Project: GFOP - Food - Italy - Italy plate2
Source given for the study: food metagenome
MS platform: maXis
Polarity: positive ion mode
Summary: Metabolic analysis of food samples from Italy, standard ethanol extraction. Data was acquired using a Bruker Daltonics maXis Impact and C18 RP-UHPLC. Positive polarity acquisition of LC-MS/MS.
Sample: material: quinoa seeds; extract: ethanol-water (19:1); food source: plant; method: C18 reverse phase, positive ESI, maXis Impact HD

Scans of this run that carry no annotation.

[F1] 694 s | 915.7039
319.2239[0.033]|321.2409[0.062]|595.4749[0.026]|615.4996[0.025]|617.4572[0.031]|635.4720[0.035]|
637.4772[0.107]|638.4767[0.035]|913.6885[0.183]|915.7043[1.000]

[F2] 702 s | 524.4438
381.3315[0.046]|522.5981[1.000]|524.4461[0.204]

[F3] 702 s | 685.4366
685.4353[1.000]

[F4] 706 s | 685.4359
685.4362[1.000]

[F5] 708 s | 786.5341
123.0924[0.127]|124.0874[1.000]|125.0858[0.264]|184.0749[0.190]|185.0724[0.054]|496.2709[0.057]|
551.3306[0.077]|663.4481[0.056]

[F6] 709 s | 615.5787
615.5790[1.000]

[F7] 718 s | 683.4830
90.9804[0.040]|559.5153[0.073]|615.4950[1.000]|616.4994[0.370]|617.5023[0.059]|681.5066[0.052]

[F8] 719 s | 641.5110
101.0707[0.070]|283.2644[0.072]|311.2885[0.042]|638.6148[0.042]|641.5125[1.000]

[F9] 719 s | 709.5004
641.5112[1.000]|642.5145[0.564]|643.5184[0.132]

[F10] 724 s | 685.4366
90.9781[0.052]|615.4966[0.930]|616.4988[0.319]|617.4950[0.084]|685.4377[1.000]

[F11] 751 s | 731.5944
335.2188[0.674]|336.2193[0.116]|731.5938[1.000]

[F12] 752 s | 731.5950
335.2188[0.607]|336.2219[0.146]|592.4919[0.039]|687.4439[0.056]|731.5932[1.000]

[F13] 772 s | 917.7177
319.2253[0.031]|321.2395[0.020]|597.4813[0.016]|619.4692[0.030]|620.4779[0.024]|637.4849[0.047]|
638.4867[0.032]|639.4962[0.027]|915.7045[0.209]|917.7193[1.000]

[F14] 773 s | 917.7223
319.2283[0.037]|321.2380[0.066]|619.4697[0.051]|620.4741[0.025]|637.4796[0.069]|638.4839[0.035]|
639.4953[0.053]|640.4949[0.033]|915.7074[0.234]|917.7193[1.000]

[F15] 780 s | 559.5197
311.2960[0.050]|559.5166[1.000]
